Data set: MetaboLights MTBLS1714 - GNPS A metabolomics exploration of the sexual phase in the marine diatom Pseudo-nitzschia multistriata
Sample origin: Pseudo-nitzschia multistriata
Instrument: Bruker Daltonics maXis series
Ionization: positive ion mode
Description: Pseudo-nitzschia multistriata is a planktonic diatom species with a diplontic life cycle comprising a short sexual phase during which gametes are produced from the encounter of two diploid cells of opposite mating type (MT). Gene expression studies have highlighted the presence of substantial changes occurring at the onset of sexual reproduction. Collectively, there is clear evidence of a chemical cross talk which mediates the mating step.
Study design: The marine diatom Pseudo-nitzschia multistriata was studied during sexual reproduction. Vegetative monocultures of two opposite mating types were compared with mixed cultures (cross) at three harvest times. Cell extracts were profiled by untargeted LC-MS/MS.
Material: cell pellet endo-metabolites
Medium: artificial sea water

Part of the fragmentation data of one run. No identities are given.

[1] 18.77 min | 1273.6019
239.0470 10
337.0238 62
338.0275 7
393.0865 44
394.0899 7
469.1176 15
525.1801 44
526.1837 12
581.2424 50
582.2458 16
637.3049 100
638.3082 44
639.3112 9
1273.6019 14

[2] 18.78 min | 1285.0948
337.0241 34
393.0867 27
469.1175 9
525.1804 33
526.1836 9
581.2430 44
582.2463 14
637.3059 70
638.3094 27
659.2875 100
660.2909 37
661.2929 8
1273.6036 15
1274.6072 11

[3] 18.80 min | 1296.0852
659.2862 100
660.2897 37
661.2928 8
977.4349 22
977.9368 25
978.4382 14
978.9398 6

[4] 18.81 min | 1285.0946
337.0233 32
393.0856 25
469.1167 9
525.1793 31
526.1831 9
581.2419 42
582.2452 14
637.3046 71
638.3079 25
659.2864 100
660.2900 36
661.2914 7
1273.6006 16
1274.6040 12

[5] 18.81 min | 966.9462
83.0491 9
147.1171 9
239.0472 6
337.0236 38
393.0857 11
525.1794 6
581.2426 28
582.2466 10
637.3052 76
638.3086 29
639.3099 7
659.2869 100
660.2904 36
661.2934 8

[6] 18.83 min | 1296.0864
659.2868 100
660.2903 37
661.2929 8
977.4360 23
977.9377 27
978.4391 16
978.9413 6

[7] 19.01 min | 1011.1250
681.4124 100
681.9143 7
682.4160 48
683.4186 12

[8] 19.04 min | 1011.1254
681.4127 100
681.9147 7
682.4161 47
683.4198 11

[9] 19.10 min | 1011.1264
681.4131 100
681.9144 6
682.4162 47
683.4197 11

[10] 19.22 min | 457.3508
123.1168 2
124.1135 5
136.0522 15
138.0497 2
457.3500 100

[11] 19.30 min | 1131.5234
433.2376 4
447.2175 6
460.2252 15
461.2318 15
505.2234 12
506.2265 5
533.2548 35
534.2570 14
593.2759 100
594.2796 38
595.2828 8

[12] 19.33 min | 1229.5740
460.2258 5
461.2325 7
505.2243 7
533.2551 34
534.2579 11
539.2410 5
561.2240 6
593.2767 100
594.2798 37
595.2824 8
637.2404 5

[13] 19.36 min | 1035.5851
431.1876 7
433.2392 8
445.2019 9
446.2091 7
447.2172 13
459.2185 7
460.2255 26
461.2321 22
505.2242 17
533.2551 25
534.2571 9
593.2764 100
594.2792 36
595.2845 8

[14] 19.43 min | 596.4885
102.0915 6
340.3214 24
341.3249 6
404.1948 6
418.2107 7
419.2188 5
420.2260 7
432.1899 14
434.2413 5
446.2054 16
447.2116 10
448.2193 6
594.2788 100
596.4889 14

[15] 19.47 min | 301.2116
89.0602 5
258.2505 17
301.2114 100

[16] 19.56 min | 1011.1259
681.4125 100
682.4161 46
683.4192 12

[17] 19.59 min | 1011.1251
681.4121 100
682.4157 44
683.4191 10

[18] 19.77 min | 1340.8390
527.3124 7
603.3802 8
621.3909 6
681.4120 100
682.4155 49
683.4187 12

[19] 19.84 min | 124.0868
122.0967 40
124.0871 100

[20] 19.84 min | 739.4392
195.0037 12
285.2426 6
489.2459 7
491.2611 5
739.4388 100

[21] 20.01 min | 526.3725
102.0918 5
368.3521 11
524.4686 4
526.3718 100

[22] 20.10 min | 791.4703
423.3457 1
791.4706 100

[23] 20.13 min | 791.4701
423.3456 1
791.4702 100

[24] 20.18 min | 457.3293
455.3703 11
457.3293 100

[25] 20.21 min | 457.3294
455.3710 39
457.3290 100

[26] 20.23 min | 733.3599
184.0739 5
368.3521 4
409.1749 7
677.2964 4
733.3596 100

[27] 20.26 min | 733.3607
184.0737 8
368.3528 6
409.1738 5
677.2990 3
733.3607 100

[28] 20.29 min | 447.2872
445.3651 36
447.2865 100

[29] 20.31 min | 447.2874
445.3649 22
447.2870 100

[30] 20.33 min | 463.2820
407.2182 6
461.3969 5
463.2816 100

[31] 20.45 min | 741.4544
184.0724 3
195.0023 4
489.2453 5
493.2750 3
739.4954 5
741.4545 100

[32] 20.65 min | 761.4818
79.0542 5
91.0547 8
105.0698 5
305.2111 8
335.2577 8
353.3015 5
489.2451 9
761.4797 100

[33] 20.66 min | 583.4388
79.0540 32
81.0695 39
91.0544 48
95.0857 31
105.0700 39
107.0858 33
119.0857 45
121.1013 32
131.0854 30
133.1014 32
145.1014 37
157.1011 35
335.2582 42
583.4339 100

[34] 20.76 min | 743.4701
195.0042 4
329.2431 63
330.2462 9
743.4706 100

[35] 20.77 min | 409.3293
407.3500 5
409.3289 100

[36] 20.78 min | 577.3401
275.1158 11
293.1263 100
294.1288 18
311.1371 11
577.3400 62

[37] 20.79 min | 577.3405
275.1160 12
293.1267 100
294.1300 19
311.1374 12
577.3402 46

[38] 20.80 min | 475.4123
417.3706 23
418.3745 5
473.3494 5
473.3973 25
475.4123 100

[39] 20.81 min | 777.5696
86.0966 4
124.9992 4
184.0737 36
777.5701 100

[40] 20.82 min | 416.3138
110.0965 3
138.0916 10
416.3136 100

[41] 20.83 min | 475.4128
417.3702 23
418.3751 7
473.3471 7
473.3964 21
475.4117 100

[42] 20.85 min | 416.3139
69.0697 1
110.0970 3
138.0917 12
416.3143 100

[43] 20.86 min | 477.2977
417.3706 8
418.3730 3
475.3759 3
475.4125 30
477.2978 100

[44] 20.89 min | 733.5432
184.0737 3
226.9508 5
393.2983 48
394.3010 9
733.5440 100

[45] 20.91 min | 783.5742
393.2979 100
394.3014 25
413.2665 51
414.2700 13

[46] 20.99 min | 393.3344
149.0233 9
281.1732 2
393.3348 100

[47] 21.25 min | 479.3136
381.2033 7
391.2249 39
392.2286 10
417.2759 6
432.2996 100
433.3032 30
434.3060 6

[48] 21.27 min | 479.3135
381.2037 8
391.2242 34
392.2289 10
417.2762 7
432.3000 100
433.3030 30
434.3063 4

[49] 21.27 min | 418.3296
69.0695 1
97.0651 2
140.1071 20
141.1099 2
418.3293 100

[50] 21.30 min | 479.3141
381.2031 6
391.2252 36
392.2292 11
417.2764 5
432.3001 100
433.3039 28
434.3077 5
477.3913 4

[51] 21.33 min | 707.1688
119.0498 3
427.1117 11
707.1689 100

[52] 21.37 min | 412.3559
109.1016 8
412.3559 100

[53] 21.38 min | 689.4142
379.0907 57
380.0940 10
411.1169 100
412.1204 23
689.4139 12

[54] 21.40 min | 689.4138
379.0902 56
380.0933 13
411.1167 100
412.1194 20
689.4130 14

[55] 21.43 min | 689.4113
379.0904 56
380.0934 12
411.1165 100
412.1197 22
689.4140 14

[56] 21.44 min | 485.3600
208.0590 36
485.3615 100

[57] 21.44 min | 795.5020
491.2620 7
795.5030 100

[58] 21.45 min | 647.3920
647.3924 100

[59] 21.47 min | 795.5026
67.0543 1
79.0543 2
81.0695 1
91.0544 1
93.0699 1
97.0286 2
491.2607 4
493.2751 2
545.3080 2
793.4860 1
795.5028 100

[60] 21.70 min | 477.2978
389.2091 100
390.2133 22
475.4127 5

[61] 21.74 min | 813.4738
381.3340 6
745.4868 100
746.4905 43
747.4927 12

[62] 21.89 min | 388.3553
386.2962 4
388.3551 100

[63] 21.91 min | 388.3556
386.2961 3
388.3558 100

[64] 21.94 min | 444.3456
110.0970 4
138.0920 10
442.3597 3
444.3455 100

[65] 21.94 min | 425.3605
423.3462 21
423.3824 5
425.3613 100

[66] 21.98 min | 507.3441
391.2256 34
392.2301 12
432.3011 100
433.3044 31
505.4211 7
505.4608 5

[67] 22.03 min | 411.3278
159.0454 30
324.2459 5
325.2544 16
411.3276 100

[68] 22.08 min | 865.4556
83.0487 2
181.0265 8
797.5178 2
798.5220 2
798.6621 2
809.3942 2
835.4073 2
849.4233 2
865.4547 100

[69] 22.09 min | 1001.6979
195.1361 9
451.3766 100
452.3796 31
453.3712 31
454.3759 9
573.3112 10
574.3150 4

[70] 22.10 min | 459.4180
457.3508 4
457.4026 14
459.4182 100

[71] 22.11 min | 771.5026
226.9518 5
771.5029 100

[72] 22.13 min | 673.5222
122.0973 12
123.0918 10
124.0874 21
607.4349 4
673.5229 100

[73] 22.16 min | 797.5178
495.2937 5
797.5172 100

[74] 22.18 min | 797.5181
85.0287 2
97.0288 2
495.2939 7
797.5169 100

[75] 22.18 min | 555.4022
497.2797 5
553.4396 5
553.4796 7
555.4022 100

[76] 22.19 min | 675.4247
673.5232 10
675.4229 100

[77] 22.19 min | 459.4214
160.0492 5
457.3506 6
457.4016 15
459.4173 100

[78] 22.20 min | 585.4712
583.4255 2
583.4696 4
585.4707 100

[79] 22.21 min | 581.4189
89.0598 4
133.0866 5
327.1922 5
581.4178 100

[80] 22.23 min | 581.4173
89.0600 6
133.0876 5
283.1785 4
507.4261 5
581.4183 100

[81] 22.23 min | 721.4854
73.0282 1
85.0282 1
469.2762 2
493.2778 5
721.4858 100

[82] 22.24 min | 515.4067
193.1203 100
194.1239 9
237.1100 29
513.4264 7
515.4072 7

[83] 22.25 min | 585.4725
583.4725 2
585.4714 100

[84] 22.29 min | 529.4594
275.1161 4
293.1259 29
294.1315 3
311.1397 3
527.4451 20
529.4596 100

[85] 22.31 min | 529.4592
275.1156 3
293.1265 18
294.1316 2
311.1370 3
527.4442 9
529.4592 100

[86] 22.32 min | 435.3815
433.3668 5
435.3811 100

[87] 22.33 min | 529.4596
253.1323 1
275.1155 3
293.1264 25
294.1298 3
311.1365 3
527.4432 7
529.4592 100

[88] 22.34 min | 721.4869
81.0699 2
97.0287 2
469.2775 2
493.2780 7
721.4871 100

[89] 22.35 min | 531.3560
275.1154 14
293.1261 100
294.1292 17
311.1372 13
529.4587 96
531.3552 49

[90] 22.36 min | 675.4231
675.4223 100

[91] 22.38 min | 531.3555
275.1157 12
293.1264 100
294.1294 19
311.1372 11
529.4588 51
531.3552 49
